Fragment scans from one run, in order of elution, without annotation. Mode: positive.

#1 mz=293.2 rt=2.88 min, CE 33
83.9	308
135.9	308
144.1	999
185.0	283
232.3	219
239.0	330
248.7	644
249.3	257
250.5	231
259.9	233
260.8	385
262.2	265
274.3	812
275.3	717

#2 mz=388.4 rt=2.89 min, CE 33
327.3	85
371.2	999

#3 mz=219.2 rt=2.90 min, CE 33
202.0	999
203.1	91

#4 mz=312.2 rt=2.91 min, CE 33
163.1	84
294.9	999

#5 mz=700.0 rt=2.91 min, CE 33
205.2	75
234.9	999
271.3	69
291.2	84
323.3	188
341.1	798
358.8	119
519.4	58
520.6	118
667.6	35

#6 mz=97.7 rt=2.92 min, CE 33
54.9	18
68.9	34
97.9	999

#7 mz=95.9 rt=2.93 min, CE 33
95.0	890
95.9	999

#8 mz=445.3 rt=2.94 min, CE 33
301.1	490
302.2	71
315.2	325
343.2	681
344.3	107
365.2	44
383.3	999
384.3	199
385.2	218
386.4	36
427.4	504
428.4	99

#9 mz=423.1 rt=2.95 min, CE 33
293.2	999
405.2	211

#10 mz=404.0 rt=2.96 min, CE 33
207.1	382
225.0	999
241.8	74

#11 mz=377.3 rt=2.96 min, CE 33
243.0	999
244.1	137
359.3	177
360.4	31

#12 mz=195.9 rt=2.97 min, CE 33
163.1	177
163.8	999
177.2	68
178.1	58
179.1	32
181.7	49

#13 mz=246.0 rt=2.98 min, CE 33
199.1	100
200.0	999
201.0	58
229.0	105

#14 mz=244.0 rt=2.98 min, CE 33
198.0	999
226.8	119

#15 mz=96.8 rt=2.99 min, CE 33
68.9	14
96.9	999

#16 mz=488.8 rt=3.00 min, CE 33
197.9	192
200.1	148
244.0	999
245.3	210
246.1	715

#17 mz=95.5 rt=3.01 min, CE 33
94.9	999
95.9	800

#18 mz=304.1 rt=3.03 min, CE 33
199.1	188
219.0	53
285.4	53
286.1	54
286.8	999

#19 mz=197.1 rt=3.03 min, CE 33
150.1	47
151.1	67
178.1	999
179.1	959

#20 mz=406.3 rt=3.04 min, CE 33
151.0	47
167.2	44
209.1	999
227.1	367
389.0	50

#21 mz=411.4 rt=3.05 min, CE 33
185.1	85
201.1	287
203.2	774
231.3	157
249.3	470
250.2	99
327.3	403
328.3	98
351.4	99
355.2	999
356.3	152
366.4	89
393.3	720
394.4	106

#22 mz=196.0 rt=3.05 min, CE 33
150.0	57
163.0	95
163.9	499
177.1	226
178.0	999

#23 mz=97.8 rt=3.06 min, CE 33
54.9	23
68.9	33
97.9	999

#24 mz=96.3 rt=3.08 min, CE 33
68.0	323
68.9	999
77.9	101
79.0	147

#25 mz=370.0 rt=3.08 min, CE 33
159.2	39
177.0	197
335.1	999
352.0	31
352.9	424

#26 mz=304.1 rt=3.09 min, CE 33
199.1	236
285.3	48
286.3	256
287.0	999

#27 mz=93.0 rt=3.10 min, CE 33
73.9	6
74.9	19
93.0	999

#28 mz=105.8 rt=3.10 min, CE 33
60.0	13
60.9	8
72.8	23
76.9	12
86.9	39
88.0	83
89.1	25
105.9	999

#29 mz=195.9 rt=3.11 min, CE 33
149.0	37
163.2	176
163.9	999
177.1	53
178.1	56
179.0	40
181.9	46

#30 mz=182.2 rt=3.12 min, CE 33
82.8	42
100.0	706
104.9	34
132.9	475
134.0	999
135.0	414
136.0	55
148.9	95
149.9	101
162.0	37
163.1	96
164.2	94
165.1	59
182.2	36

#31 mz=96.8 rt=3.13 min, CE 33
68.9	10
96.9	999

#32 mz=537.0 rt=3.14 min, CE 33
281.1	73
287.3	64
288.4	93
301.3	55
304.3	72
305.2	103
343.0	499
357.2	90
375.2	669
422.4	64
503.3	61
505.2	94
519.2	999
520.2	63

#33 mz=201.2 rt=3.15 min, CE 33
183.3	54
184.2	999

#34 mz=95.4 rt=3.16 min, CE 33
67.0	999

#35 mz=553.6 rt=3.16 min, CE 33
389.6	130
390.4	138
391.6	186
471.3	270
472.5	138
505.9	126
507.0	123
507.8	166
516.5	168
518.4	110
534.5	999
535.3	423
536.3	440
538.3	181

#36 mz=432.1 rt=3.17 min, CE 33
156.9	51
199.2	345
201.2	98
217.2	999
219.2	54
235.1	402
361.3	68
379.3	84
396.2	47
397.0	84
412.7	53
413.5	152
414.3	279
415.3	126

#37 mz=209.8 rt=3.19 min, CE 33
133.9	459
135.1	279
135.9	96
149.1	63
163.1	116
164.0	117
164.9	68
167.1	97
177.1	387
177.9	518
181.0	108
191.1	605
192.1	462
193.1	999

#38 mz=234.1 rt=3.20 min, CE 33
217.2	999

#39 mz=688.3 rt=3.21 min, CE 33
494.2	422
526.2	999
656.2	91

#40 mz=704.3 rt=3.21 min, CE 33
524.4	415
542.2	197
654.2	50
686.3	999

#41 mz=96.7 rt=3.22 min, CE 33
55.0	11
68.8	22
96.9	999

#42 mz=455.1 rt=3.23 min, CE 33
239.1	999

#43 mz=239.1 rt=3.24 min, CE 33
90.7	105
150.9	139
177.2	129
188.2	139
193.1	135
194.1	164
195.1	125
197.2	640
206.1	122
210.3	179
211.2	104
220.3	423
221.3	999
222.3	156

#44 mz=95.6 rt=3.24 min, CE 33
94.9	918
95.9	999

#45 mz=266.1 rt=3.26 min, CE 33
231.1	999

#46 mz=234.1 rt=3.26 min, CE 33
217.1	999

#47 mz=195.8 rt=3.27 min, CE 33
163.1	121
163.9	999
177.0	51
178.0	47
181.8	50

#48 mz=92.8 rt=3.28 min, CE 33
60.8	13
74.0	8
93.0	999

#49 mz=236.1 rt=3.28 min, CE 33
159.0	999
218.6	132

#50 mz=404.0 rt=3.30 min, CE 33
122.9	678
151.1	36
181.1	219
185.1	38
207.2	219
225.1	999
361.4	34
369.2	74
387.1	35

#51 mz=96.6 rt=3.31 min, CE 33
69.0	9
97.0	999

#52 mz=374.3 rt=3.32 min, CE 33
126.9	286
171.1	66
189.1	46
195.1	96
199.1	97
217.1	191
230.8	197
235.0	90
248.3	97
249.2	144
266.1	77
303.0	135
321.0	500
339.0	999

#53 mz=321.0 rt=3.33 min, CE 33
182.0	999
302.9	243

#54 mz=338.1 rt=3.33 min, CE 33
158.9	65
236.2	46
261.7	81
290.0	82
290.9	56
301.3	120
305.0	176
309.7	68
311.4	58
319.2	197
320.3	393
321.0	999
322.8	67
328.1	42

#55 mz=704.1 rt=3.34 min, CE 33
492.2	40
524.4	414
540.3	31
541.6	38
542.3	67
654.3	38
686.3	999

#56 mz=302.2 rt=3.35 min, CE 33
163.1	89
180.1	30
231.2	48
249.0	41
267.0	35
284.9	999

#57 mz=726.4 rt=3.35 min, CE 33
543.4	56
632.4	77
676.3	331
677.4	64
694.4	168
695.4	32
708.4	999
709.5	167

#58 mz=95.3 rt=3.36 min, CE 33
67.0	7
95.0	999

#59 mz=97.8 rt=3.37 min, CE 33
54.9	26
68.8	40
70.0	23
97.9	999

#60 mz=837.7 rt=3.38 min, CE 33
391.4	431
392.4	62
609.5	441
610.5	136
658.4	118
660.3	75
675.9	117
754.6	914
755.6	395
780.6	999
781.6	381
794.7	294
795.7	129
819.7	117

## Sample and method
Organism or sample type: Nicotiana tabacum
Method: LC-MS positive ion mode, Thermo LTQ
Material: leaf
Strain: White Burley
Title: M-CMV infected Nicotiana tabacum
Accession: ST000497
